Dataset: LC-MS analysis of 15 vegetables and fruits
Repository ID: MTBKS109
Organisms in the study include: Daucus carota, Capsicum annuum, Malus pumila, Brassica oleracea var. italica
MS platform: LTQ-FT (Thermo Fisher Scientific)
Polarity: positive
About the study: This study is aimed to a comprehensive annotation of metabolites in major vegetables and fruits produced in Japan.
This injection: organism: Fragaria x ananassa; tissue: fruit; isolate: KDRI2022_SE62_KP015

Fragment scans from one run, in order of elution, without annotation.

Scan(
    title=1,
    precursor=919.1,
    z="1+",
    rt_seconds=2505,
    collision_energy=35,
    mzs=[303.0,429.0,454.0,455.0,463.3,471.9,525.2,616.5,847.7,900.2],
    intensities=[100.0,29.2,40.7,65.9,26.5,33.1,29.4,59.9,53.3,37.3]
)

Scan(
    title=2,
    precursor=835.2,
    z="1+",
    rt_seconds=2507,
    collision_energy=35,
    mzs=[391.2,403.2,409.1,411.2,421.1,509.2,527.1,545.0,563.1,665.1],
    intensities=[24.6,8.2,15.7,11.5,35.2,19.9,22.9,100.0,22.5,7.1]
)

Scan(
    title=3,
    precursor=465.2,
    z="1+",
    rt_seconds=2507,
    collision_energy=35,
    mzs=[287.1,299.0,300.1,303.1,317.1,331.9,339.2,419.2,429.3,447.2],
    intensities=[17.5,15.5,20.3,100.0,61.7,26.9,13.5,14.9,11.6,22.8]
)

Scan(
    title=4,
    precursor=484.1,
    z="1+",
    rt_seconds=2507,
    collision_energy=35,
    mzs=[139.0,167.0,180.0,304.3,304.9,322.0,355.1,409.2,452.8,466.1],
    intensities=[26.0,100.0,4.9,36.5,68.6,23.7,4.8,4.0,4.6,11.7]
)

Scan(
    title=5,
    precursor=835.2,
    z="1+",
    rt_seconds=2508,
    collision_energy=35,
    mzs=[391.1,392.2,403.2,409.1,421.1,509.3,527.0,528.1,545.0,545.9],
    intensities=[51.2,22.7,22.3,21.4,21.9,22.0,42.1,27.5,94.3,100.0]
)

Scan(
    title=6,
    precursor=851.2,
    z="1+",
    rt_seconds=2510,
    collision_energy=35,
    mzs=[381.1,407.1,425.2,437.1,543.2,561.0,563.1,579.1,699.1,724.9],
    intensities=[19.7,18.9,31.9,18.4,17.2,100.0,16.8,58.2,22.1,15.4]
)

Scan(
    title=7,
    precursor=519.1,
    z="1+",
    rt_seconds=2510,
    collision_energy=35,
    mzs=[271.1],
    intensities=[100.0]
)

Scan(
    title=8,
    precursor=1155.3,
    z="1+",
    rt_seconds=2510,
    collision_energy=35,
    mzs=[383.3,409.3,577.1,578.0,589.2,741.0,865.9,984.6,1018.4,1080.1],
    intensities=[33.0,35.7,42.7,26.9,28.6,25.7,41.7,30.6,33.6,100.0]
)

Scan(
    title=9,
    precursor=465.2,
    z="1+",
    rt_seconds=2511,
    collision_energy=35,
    mzs=[277.1,303.1,311.5,317.1,328.2,341.2,417.4,419.0,437.4,447.2],
    intensities=[21.2,100.0,16.4,76.1,11.5,10.7,9.4,11.3,16.0,53.2]
)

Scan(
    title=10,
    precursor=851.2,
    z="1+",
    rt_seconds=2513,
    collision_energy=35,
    mzs=[381.0,393.2,407.1,425.1,437.2,518.9,543.1,561.0,563.1,579.0],
    intensities=[25.1,9.8,16.4,27.1,14.6,11.3,19.1,100.0,9.5,56.9]
)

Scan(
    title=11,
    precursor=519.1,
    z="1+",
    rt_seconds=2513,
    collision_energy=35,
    mzs=[271.0],
    intensities=[100.0]
)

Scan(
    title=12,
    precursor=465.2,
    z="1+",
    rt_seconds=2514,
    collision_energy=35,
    mzs=[173.3,246.9,303.1,317.1,400.7,406.5,420.3,421.4,429.5,447.1],
    intensities=[5.8,7.5,40.4,100.0,11.0,16.0,5.9,8.2,6.5,22.5]
)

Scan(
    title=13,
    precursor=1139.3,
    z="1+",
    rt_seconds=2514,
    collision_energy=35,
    mzs=[427.1,450.8,535.2,576.8,579.3,851.1,867.2,976.2,986.6,1120.9],
    intensities=[17.1,19.1,15.5,29.0,100.0,48.8,25.8,24.1,21.1,39.1]
)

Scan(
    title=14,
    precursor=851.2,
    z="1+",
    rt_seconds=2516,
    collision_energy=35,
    mzs=[275.1,381.1,407.1,425.0,543.2,561.0,563.0,579.1,699.0,725.1],
    intensities=[12.0,23.9,16.4,19.2,20.6,100.0,15.2,62.2,14.7,13.1]
)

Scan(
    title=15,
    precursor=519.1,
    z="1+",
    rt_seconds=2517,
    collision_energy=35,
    mzs=[271.0],
    intensities=[100.0]
)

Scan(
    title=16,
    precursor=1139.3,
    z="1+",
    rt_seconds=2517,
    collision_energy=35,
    mzs=[579.0,589.0,715.2,827.4,849.1,861.1,866.9,969.2,976.5,1107.5],
    intensities=[88.5,46.0,44.7,33.0,100.0,45.3,51.4,48.6,41.9,32.6]
)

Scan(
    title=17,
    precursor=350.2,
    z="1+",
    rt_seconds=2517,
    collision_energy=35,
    mzs=[153.1,166.0,185.0,187.4,304.1,305.0,322.1,332.1,333.1,341.0],
    intensities=[8.7,9.1,26.4,14.7,9.9,14.4,17.7,100.0,15.6,8.8]
)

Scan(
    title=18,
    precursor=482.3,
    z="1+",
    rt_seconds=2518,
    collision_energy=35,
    mzs=[153.1,258.4,302.4,332.4,333.1,351.0,445.2,446.2,464.4,465.1],
    intensities=[38.9,26.0,43.7,25.1,41.8,34.3,37.1,29.6,100.0,82.2]
)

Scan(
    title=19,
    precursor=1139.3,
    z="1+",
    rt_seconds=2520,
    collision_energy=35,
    mzs=[395.2,409.2,561.1,579.2,851.0,861.1,866.5,967.7,986.2,1120.3],
    intensities=[30.5,32.2,55.8,100.0,41.1,28.3,59.8,33.4,33.1,34.7]
)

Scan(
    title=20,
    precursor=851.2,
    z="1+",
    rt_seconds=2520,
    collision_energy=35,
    mzs=[381.1,407.2,425.1,543.1,561.0,562.0,572.9,579.1,580.2,725.0],
    intensities=[20.1,16.6,19.3,23.4,100.0,46.4,15.1,48.0,29.2,18.4]
)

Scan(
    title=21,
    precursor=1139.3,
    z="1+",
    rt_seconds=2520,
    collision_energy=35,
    mzs=[451.3,535.4,561.1,562.9,578.2,579.1,850.5,867.2,969.3,987.2],
    intensities=[27.1,26.4,35.7,25.9,25.2,100.0,23.8,56.7,24.0,31.5]
)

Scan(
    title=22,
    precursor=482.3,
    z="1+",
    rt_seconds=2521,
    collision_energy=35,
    mzs=[152.9,282.4,301.2,303.0,307.0,332.8,389.2,399.2,443.2,464.8],
    intensities=[22.8,13.5,7.9,51.3,7.3,12.7,8.5,12.1,22.4,100.0]
)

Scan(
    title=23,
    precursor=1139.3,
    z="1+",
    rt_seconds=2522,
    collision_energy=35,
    mzs=[427.0,560.9,577.4,579.1,697.2,849.3,851.1,851.7,987.0,1013.6],
    intensities=[48.8,36.4,54.4,100.0,41.9,78.8,29.3,30.8,30.3,40.0]
)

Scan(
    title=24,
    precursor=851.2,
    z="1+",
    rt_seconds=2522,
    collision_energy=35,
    mzs=[425.0,556.0,561.0,562.0,572.8,579.1,580.1,681.0,699.1,725.0],
    intensities=[21.5,23.6,100.0,86.7,21.8,51.1,41.5,21.0,26.0,51.4]
)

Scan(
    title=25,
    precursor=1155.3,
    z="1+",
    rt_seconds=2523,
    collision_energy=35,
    mzs=[401.1,577.2,578.5,579.2,833.2,866.3,986.4,1002.1,1003.1,1022.3],
    intensities=[28.4,100.0,34.3,28.8,36.1,29.8,26.0,45.2,26.1,45.6]
)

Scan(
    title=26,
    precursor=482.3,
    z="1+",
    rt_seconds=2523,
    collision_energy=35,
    mzs=[153.1,285.2,303.0,333.0,334.7,345.2,422.3,440.0,464.6,465.3],
    intensities=[58.4,82.5,100.0,51.6,43.3,36.5,36.0,36.1,60.4,48.4]
)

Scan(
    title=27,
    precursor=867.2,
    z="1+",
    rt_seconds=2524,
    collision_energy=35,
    mzs=[407.1,408.1,425.1,535.3,577.1,578.0,579.1,580.0,697.3,715.1],
    intensities=[38.2,28.7,29.6,31.4,66.1,100.0,87.2,45.1,25.8,54.9]
)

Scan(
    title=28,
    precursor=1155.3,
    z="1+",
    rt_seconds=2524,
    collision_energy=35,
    mzs=[389.2,409.4,576.7,647.4,865.2,922.4,985.1,1002.1,1029.2,1136.6],
    intensities=[22.5,21.3,49.0,30.9,73.2,48.1,32.0,100.0,24.1,57.0]
)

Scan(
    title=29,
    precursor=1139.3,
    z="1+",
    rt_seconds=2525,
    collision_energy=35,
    mzs=[453.3,517.1,561.1,577.0,579.1,848.5,849.2,851.0,867.0,987.1],
    intensities=[27.9,32.6,44.6,30.9,54.2,29.1,37.3,100.0,53.4,36.8]
)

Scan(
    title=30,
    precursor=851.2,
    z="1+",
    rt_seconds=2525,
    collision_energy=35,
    mzs=[555.1,561.2,562.1,563.3,564.2,578.8,580.0,699.0,725.0,725.8],
    intensities=[30.5,100.0,41.8,34.8,40.6,47.9,35.8,40.6,38.7,29.2]
)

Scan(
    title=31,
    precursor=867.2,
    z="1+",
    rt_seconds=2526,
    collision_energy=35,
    mzs=[427.1,451.0,453.4,577.0,578.0,579.0,580.0,698.2,716.1,742.1],
    intensities=[30.4,26.1,23.6,100.0,59.3,83.5,41.3,28.0,29.8,21.9]
)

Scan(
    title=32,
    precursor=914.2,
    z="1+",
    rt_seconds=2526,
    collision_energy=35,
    mzs=[521.4,573.0,665.3,666.5,681.4,711.6,763.4,823.6,895.4,896.5],
    intensities=[16.5,82.9,48.6,56.2,99.4,100.0,17.7,24.5,27.9,19.7]
)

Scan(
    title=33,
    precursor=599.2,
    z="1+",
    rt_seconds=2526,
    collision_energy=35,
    mzs=[461.1,479.1,485.2,515.2,527.1,545.2,563.2,581.1],
    intensities=[16.4,6.5,4.8,8.5,9.6,6.9,91.3,100.0]
)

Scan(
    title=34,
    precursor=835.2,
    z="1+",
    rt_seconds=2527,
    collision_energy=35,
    mzs=[391.1,392.2,421.2,422.1,509.3,527.1,528.1,545.0,546.1,563.2],
    intensities=[23.3,14.6,28.4,15.3,18.5,24.5,19.1,100.0,55.0,21.6]
)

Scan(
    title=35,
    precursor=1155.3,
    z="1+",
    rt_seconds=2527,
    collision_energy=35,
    mzs=[577.1,579.0,741.2,846.8,867.0,883.1,985.4,1004.0,1137.4,1138.1],
    intensities=[55.6,100.0,40.4,30.2,63.5,20.9,33.9,36.2,26.4,21.7]
)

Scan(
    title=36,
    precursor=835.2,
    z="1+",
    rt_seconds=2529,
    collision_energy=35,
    mzs=[285.1,391.1,403.2,409.1,419.2,421.1,509.2,527.2,545.0,563.1],
    intensities=[11.3,24.7,20.0,28.4,10.8,34.1,19.3,24.2,100.0,21.1]
)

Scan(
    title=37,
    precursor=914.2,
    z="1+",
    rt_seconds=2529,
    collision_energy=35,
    mzs=[303.7,410.0,569.4,596.3,631.3,675.1,731.4,752.1,795.7,878.5],
    intensities=[49.7,19.5,42.1,44.8,41.1,100.0,45.7,25.5,31.2,31.5]
)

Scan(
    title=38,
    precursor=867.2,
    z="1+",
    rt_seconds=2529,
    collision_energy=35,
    mzs=[245.1,409.2,453.3,577.1,578.1,579.1,580.3,590.0,715.0,741.4],
    intensities=[20.2,34.1,23.1,100.0,58.3,60.4,59.0,23.4,24.7,32.4]
)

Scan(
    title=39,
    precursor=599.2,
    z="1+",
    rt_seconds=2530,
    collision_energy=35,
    mzs=[461.1,479.0,485.1,515.0,527.3,545.2,563.2,581.2],
    intensities=[17.5,9.2,8.6,5.8,6.9,13.0,100.0,90.9]
)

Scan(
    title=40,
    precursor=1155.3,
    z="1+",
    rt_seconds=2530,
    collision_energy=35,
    mzs=[545.0,559.3,577.2,579.1,741.1,867.0,868.3,877.1,1097.3,1110.4],
    intensities=[28.4,16.4,100.0,86.5,14.9,30.8,20.8,18.9,35.3,32.3]
)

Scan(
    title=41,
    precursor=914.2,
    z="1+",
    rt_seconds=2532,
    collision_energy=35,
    mzs=[287.1,417.3,535.5,557.1,805.2,822.8,837.5,860.3],
    intensities=[77.3,28.9,77.3,74.2,66.8,69.6,53.7,100.0]
)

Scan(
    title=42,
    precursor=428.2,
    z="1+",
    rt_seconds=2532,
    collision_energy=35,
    mzs=[145.0,162.9,217.0,241.1,258.3,259.0,276.8,294.3,295.0,312.1],
    intensities=[8.1,13.5,15.6,9.2,7.9,38.4,21.4,14.8,100.0,7.7]
)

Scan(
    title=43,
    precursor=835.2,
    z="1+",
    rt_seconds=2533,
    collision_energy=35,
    mzs=[391.1,408.8,411.2,421.2,433.2,509.2,527.1,545.1,563.0,699.1],
    intensities=[29.3,21.3,12.9,33.8,13.9,17.0,51.2,100.0,41.8,12.2]
)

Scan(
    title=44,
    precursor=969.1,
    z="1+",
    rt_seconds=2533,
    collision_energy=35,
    mzs=[376.9,409.8,500.0,799.0,821.3,885.8,945.5,946.8,951.3,968.8],
    intensities=[44.2,40.9,34.6,42.7,42.4,66.4,55.9,37.4,100.0,48.6]
)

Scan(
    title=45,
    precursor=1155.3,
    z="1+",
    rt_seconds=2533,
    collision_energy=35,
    mzs=[407.9,409.4,433.4,577.1,579.3,815.3,866.4,985.1,1003.1,1029.7],
    intensities=[18.9,18.5,22.1,100.0,65.2,16.2,21.1,16.1,47.9,24.7]
)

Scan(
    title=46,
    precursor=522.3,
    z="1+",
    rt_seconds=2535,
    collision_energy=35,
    mzs=[175.0,193.1,270.9,272.1,273.1,274.2,338.2,361.4,419.5,504.3],
    intensities=[58.6,26.1,41.7,100.0,70.1,35.1,17.5,15.0,17.8,17.6]
)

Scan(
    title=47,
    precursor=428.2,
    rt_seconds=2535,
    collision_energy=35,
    mzs=[126.9,162.9,216.8,241.0,259.0,276.9,278.9,294.3,294.9,312.1],
    intensities=[7.5,13.0,17.6,13.9,37.5,26.9,6.7,32.0,100.0,9.1]
)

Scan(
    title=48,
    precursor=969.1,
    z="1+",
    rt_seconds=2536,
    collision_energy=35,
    mzs=[345.1,453.2,557.2,761.0,772.2,790.9,870.1,902.1,913.5,950.6],
    intensities=[29.4,79.1,46.1,27.3,43.1,55.3,100.0,65.0,56.6,80.9]
)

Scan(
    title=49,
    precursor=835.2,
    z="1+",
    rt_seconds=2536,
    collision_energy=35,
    mzs=[391.1,403.2,411.2,421.2,509.2,527.1,545.1,563.1,681.1,817.0],
    intensities=[21.1,11.8,12.1,15.7,12.1,54.2,100.0,37.8,25.3,18.2]
)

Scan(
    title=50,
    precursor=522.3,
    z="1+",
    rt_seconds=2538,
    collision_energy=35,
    mzs=[175.0,193.0,271.0,272.0,273.3,274.2,297.0,360.1,361.4,384.1],
    intensities=[100.0,24.1,16.9,54.7,17.2,28.9,7.2,6.9,14.6,5.7]
)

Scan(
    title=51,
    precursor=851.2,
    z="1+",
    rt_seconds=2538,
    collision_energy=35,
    mzs=[393.2,409.1,427.0,543.1,561.1,563.1,573.2,579.1,699.1,725.0],
    intensities=[27.1,16.2,16.0,16.9,100.0,17.5,14.9,48.6,24.9,46.1]
)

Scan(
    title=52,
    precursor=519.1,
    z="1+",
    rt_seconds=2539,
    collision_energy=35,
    mzs=[271.1,475.2],
    intensities=[100.0,4.2]
)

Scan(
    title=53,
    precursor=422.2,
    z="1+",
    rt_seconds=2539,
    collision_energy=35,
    mzs=[207.0,224.5,225.1,242.1,242.9,331.1,332.0,343.2,404.4,413.5],
    intensities=[25.7,8.4,26.6,9.5,100.0,59.6,4.9,8.1,40.4,4.7]
)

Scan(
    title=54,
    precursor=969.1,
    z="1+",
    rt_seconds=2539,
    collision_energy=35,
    mzs=[453.1,462.4,685.9,689.3,696.0,773.2,877.2,886.2,905.3,969.3],
    intensities=[68.0,100.0,45.5,46.5,48.4,73.0,52.4,70.4,55.8,75.6]
)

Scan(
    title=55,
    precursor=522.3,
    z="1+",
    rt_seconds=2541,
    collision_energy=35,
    mzs=[175.2,193.0,271.1,272.2,273.0,274.2,360.2,361.3,421.6,504.4],
    intensities=[84.7,56.6,16.4,100.0,43.9,27.2,30.5,20.6,13.7,38.4]
)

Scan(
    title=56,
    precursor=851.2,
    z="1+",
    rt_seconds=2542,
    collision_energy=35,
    mzs=[407.2,409.1,425.2,561.0,573.0,579.1,681.1,697.2,699.2,725.2],
    intensities=[17.8,25.6,18.6,100.0,35.7,70.9,23.8,19.8,23.1,33.7]
)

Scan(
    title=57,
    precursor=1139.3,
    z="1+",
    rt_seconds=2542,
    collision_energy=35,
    mzs=[391.0,561.2,578.6,579.2,848.9,851.3,904.5,982.8,1085.8,1088.2],
    intensities=[34.7,100.0,26.5,24.7,82.3,26.9,40.5,44.8,53.8,24.1]
)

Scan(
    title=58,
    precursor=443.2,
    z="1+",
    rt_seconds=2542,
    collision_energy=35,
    mzs=[215.0,244.9,262.8,301.0,317.1,323.0,327.2,399.3,425.3,426.1],
    intensities=[26.4,25.6,38.1,26.8,21.1,31.4,54.8,53.5,100.0,24.4]
)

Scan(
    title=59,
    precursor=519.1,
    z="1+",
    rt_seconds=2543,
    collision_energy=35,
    mzs=[271.0],
    intensities=[100.0]
)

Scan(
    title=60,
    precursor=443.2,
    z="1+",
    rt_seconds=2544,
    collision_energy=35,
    mzs=[219.3,263.0,281.0,327.1,336.2,385.3,391.3,399.1,415.1,425.2],
    intensities=[10.8,100.0,26.7,53.5,11.1,21.1,14.3,59.2,12.4,52.3]
)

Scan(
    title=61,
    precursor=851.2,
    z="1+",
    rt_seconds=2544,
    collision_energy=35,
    mzs=[519.0,543.2,555.2,561.1,573.1,579.1,681.1,698.9,725.1,833.1],
    intensities=[16.8,17.8,27.9,100.0,34.7,67.5,21.4,26.4,45.5,17.2]
)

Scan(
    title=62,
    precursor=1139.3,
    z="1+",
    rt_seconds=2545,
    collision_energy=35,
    mzs=[393.3,409.5,420.5,635.3,843.2,849.2,860.7,952.2,984.0,1051.7],
    intensities=[90.4,63.3,100.0,78.0,65.4,61.2,88.5,66.0,68.9,92.2]
)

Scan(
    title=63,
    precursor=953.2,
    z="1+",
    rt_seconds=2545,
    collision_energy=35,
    mzs=[453.3,471.2,577.1,596.9,664.9,704.5,800.9,826.9,917.2,935.3],
    intensities=[100.0,90.4,56.3,73.6,48.3,37.7,59.5,84.9,38.6,47.5]
)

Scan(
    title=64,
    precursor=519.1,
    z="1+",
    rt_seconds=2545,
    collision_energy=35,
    mzs=[271.0],
    intensities=[100.0]
)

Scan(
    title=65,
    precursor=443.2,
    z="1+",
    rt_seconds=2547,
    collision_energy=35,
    mzs=[233.2,245.0,263.1,280.9,369.0,397.9,399.2,412.5,415.3,425.0],
    intensities=[38.8,16.8,100.0,13.5,12.9,9.0,11.7,11.1,9.6,59.0]
)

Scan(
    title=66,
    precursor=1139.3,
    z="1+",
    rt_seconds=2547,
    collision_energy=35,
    mzs=[407.1,535.4,560.4,561.2,795.1,848.9,866.9,968.9,1120.2,1124.5],
    intensities=[35.7,32.7,42.2,100.0,32.3,72.8,74.5,32.1,69.8,97.0]
)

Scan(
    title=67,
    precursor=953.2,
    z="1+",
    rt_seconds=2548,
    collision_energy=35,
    mzs=[381.3,426.9,429.2,453.1,577.1,665.0,704.2,785.2,899.8,935.2],
    intensities=[29.9,76.9,38.6,51.6,57.6,100.0,36.2,30.6,42.2,32.5]
)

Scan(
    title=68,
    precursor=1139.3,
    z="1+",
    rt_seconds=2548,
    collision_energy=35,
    mzs=[391.3,560.9,576.9,679.4,848.9,877.0,969.2,986.5,987.5,1012.8],
    intensities=[21.7,52.4,100.0,33.1,72.6,26.9,32.8,30.6,29.2,35.9]
)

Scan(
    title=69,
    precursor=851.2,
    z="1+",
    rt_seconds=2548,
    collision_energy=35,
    mzs=[407.1,555.2,561.1,562.2,573.2,579.0,580.2,698.8,725.0,725.8],
    intensities=[38.5,20.0,100.0,33.4,36.5,46.0,21.1,34.3,25.4,26.6]
)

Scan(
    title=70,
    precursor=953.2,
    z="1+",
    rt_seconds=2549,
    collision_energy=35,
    mzs=[427.1,453.0,471.1,577.2,597.0,615.2,665.3,704.3,783.2,940.9],
    intensities=[92.5,100.0,63.3,88.1,97.5,49.9,61.7,69.0,86.9,43.8]
)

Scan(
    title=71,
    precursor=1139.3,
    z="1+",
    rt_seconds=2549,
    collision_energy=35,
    mzs=[448.9,561.1,577.0,712.9,831.3,849.0,850.9,861.1,866.5,1012.9],
    intensities=[17.6,100.0,28.5,27.3,25.6,45.8,24.6,17.2,19.4,22.7]
)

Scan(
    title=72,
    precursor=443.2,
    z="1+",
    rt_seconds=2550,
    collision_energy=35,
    mzs=[263.1,264.0,281.1,281.8,328.1,341.1,354.0,370.1,426.2,427.1],
    intensities=[43.6,100.0,19.7,28.1,20.0,26.7,19.8,27.6,85.0,49.6]
)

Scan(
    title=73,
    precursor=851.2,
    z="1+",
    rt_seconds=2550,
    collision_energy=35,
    mzs=[427.0,555.1,560.9,562.0,572.9,579.0,580.2,699.1,725.2,726.1],
    intensities=[46.1,36.5,100.0,77.6,42.9,83.3,71.1,60.6,60.3,56.5]
)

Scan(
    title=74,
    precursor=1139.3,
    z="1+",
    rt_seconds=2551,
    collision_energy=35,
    mzs=[408.9,561.0,576.9,579.3,723.5,849.1,851.4,867.0,987.2,1013.2],
    intensities=[34.2,67.5,43.9,61.0,42.7,100.0,49.1,98.7,82.9,34.4]
)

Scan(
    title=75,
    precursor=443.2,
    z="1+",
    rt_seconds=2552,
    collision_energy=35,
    mzs=[191.1,215.5,234.2,263.0,264.0,327.2,354.2,356.7,426.2,427.5],
    intensities=[20.0,19.6,18.6,35.7,100.0,18.0,61.7,23.3,47.9,22.4]
)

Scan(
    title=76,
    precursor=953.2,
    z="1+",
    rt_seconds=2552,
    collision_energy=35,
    mzs=[277.2,427.3,576.9,665.2,676.4,783.3,801.3,802.1,828.2,899.8],
    intensities=[61.9,40.7,83.3,58.7,65.2,86.2,51.6,43.2,43.2,100.0]
)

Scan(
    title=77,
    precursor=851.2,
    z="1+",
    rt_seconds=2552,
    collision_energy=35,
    mzs=[425.0,561.0,562.0,573.0,579.1,580.2,699.3,725.1,726.0,829.4],
    intensities=[23.4,100.0,53.8,32.2,58.2,40.8,31.3,40.2,28.6,23.6]
)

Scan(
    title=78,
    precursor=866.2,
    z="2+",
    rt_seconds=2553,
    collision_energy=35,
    mzs=[289.2,407.2,409.1,425.1,577.2,579.0,589.2,697.1,715.0,741.2],
    intensities=[27.8,28.3,28.0,36.9,100.0,98.1,61.2,41.3,82.5,41.3]
)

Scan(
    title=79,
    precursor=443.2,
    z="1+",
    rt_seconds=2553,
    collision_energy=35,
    mzs=[201.1,263.0,264.2,281.2,282.3,342.1,354.2,384.3,426.2,430.6],
    intensities=[10.3,10.7,54.1,17.1,13.5,12.6,39.1,14.4,100.0,13.4]
)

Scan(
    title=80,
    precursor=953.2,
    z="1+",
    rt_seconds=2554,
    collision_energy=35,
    mzs=[427.1,428.2,452.5,453.2,517.2,577.3,663.2,665.2,784.3,935.8],
    intensities=[39.0,39.1,47.1,38.7,43.0,56.3,58.8,100.0,53.6,47.2]
)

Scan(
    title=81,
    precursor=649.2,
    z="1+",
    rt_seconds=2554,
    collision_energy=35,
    mzs=[231.2,255.2,273.0,377.1,393.2,495.1,516.9,604.9,631.2,632.2],
    intensities=[16.6,5.2,100.0,9.6,20.1,10.0,7.4,8.1,14.9,6.0]
)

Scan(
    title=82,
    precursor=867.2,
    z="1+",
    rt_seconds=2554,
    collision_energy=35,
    mzs=[451.0,453.1,571.4,577.2,578.5,579.2,589.1,697.1,715.1,741.2],
    intensities=[25.4,24.0,25.0,100.0,30.1,81.7,40.8,31.2,74.9,25.2]
)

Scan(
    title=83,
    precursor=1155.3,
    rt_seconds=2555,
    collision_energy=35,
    mzs=[410.3,424.9,589.2,847.2,945.0,965.9,992.3,1010.5,1014.1,1136.8],
    intensities=[88.5,39.5,33.0,53.2,98.8,37.8,65.1,32.9,100.0,42.2]
)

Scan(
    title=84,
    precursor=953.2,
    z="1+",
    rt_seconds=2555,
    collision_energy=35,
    mzs=[288.9,426.9,429.2,578.1,665.1,666.2,679.4,801.8,827.4,909.0],
    intensities=[48.5,96.5,35.2,51.6,100.0,38.4,34.8,55.9,36.6,43.9]
)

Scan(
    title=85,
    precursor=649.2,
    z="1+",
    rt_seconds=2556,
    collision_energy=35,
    mzs=[231.1,243.2,273.1,285.1,377.1,393.1,495.2,513.1,605.1,630.8],
    intensities=[23.7,7.5,100.0,6.7,13.1,22.0,7.9,10.1,16.4,12.3]
)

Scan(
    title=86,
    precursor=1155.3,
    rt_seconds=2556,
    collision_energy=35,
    mzs=[368.1,416.3,470.4,815.7,844.3,1096.1,1102.3,1104.6,1137.0,1143.3],
    intensities=[50.8,50.0,51.5,60.8,49.0,89.6,86.7,100.0,52.3,53.7]
)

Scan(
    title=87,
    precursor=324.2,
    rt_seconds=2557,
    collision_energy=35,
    mzs=[268.2],
    intensities=[100.0]
)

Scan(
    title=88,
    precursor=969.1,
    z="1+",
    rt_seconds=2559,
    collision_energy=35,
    mzs=[337.3,453.0,453.9,458.3,500.0,601.0,666.1,923.3,932.0,950.2],
    intensities=[65.7,75.7,100.0,65.6,44.5,45.0,56.5,43.4,57.3,65.2]
)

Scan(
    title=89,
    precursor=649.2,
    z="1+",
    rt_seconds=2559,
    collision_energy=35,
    mzs=[231.0,273.1,377.0,393.1,411.0,481.1,513.0,605.1,630.6,631.6],
    intensities=[18.0,100.0,11.3,16.4,12.3,8.1,6.8,11.0,13.9,6.9]
)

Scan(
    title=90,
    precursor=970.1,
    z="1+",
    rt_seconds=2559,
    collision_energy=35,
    mzs=[337.2,453.3,454.1,595.3,697.2,815.4,868.0,926.7,952.0,959.5],
    intensities=[52.1,100.0,25.2,24.6,39.2,25.8,53.0,25.8,78.5,26.0]
)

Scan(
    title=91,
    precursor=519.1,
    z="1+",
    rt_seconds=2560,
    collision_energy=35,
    mzs=[271.0,272.1,476.2],
    intensities=[77.6,100.0,4.5]
)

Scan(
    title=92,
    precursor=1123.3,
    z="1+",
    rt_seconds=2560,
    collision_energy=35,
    mzs=[525.4,560.9,738.4,767.2,779.1,953.3,961.4,979.4,991.1,1123.0],
    intensities=[26.6,66.1,67.1,28.5,49.7,46.6,31.4,29.2,49.7,100.0]
)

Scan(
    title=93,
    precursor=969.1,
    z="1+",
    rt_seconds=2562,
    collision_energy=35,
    mzs=[453.0,462.8,481.2,499.0,500.2,546.1,553.1,816.0,904.6,913.9],
    intensities=[98.2,46.7,55.3,100.0,80.5,40.9,56.6,38.9,45.9,42.5]
)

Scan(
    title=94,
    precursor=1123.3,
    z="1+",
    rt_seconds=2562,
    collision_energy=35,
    mzs=[557.1,715.3,819.5,834.4,850.9,925.7,959.3,991.1,1098.1,1123.1],
    intensities=[45.5,35.0,42.8,94.8,70.7,44.5,100.0,78.3,39.1,47.1]
)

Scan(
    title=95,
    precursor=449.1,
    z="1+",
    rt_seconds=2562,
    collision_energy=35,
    mzs=[287.0,303.0,431.2],
    intensities=[19.6,100.0,5.2]
)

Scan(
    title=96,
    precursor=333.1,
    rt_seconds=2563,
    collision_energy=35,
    mzs=[128.9,169.2,204.9,273.1,287.2,291.2,297.1,301.0,305.2,315.0],
    intensities=[100.0,5.5,17.8,4.7,10.9,4.7,32.3,6.5,9.4,78.4]
)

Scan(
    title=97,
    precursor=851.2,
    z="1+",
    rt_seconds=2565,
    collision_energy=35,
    mzs=[273.1,393.3,409.2,435.2,561.0,562.2,573.1,579.1,699.2,724.9],
    intensities=[16.2,26.1,21.9,15.7,100.0,17.8,45.3,83.6,28.9,65.4]
)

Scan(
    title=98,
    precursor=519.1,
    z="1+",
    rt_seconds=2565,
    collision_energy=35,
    mzs=[271.0],
    intensities=[100.0]
)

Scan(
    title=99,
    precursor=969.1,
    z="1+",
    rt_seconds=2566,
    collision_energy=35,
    mzs=[311.2,452.8,454.1,499.4,500.2,545.0,597.4,631.8,783.6,816.2],
    intensities=[49.7,66.0,98.6,63.3,62.3,39.1,53.3,77.4,100.0,32.1]
)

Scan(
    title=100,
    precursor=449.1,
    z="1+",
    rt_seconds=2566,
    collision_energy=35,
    mzs=[287.1,303.0],
    intensities=[14.6,100.0]
)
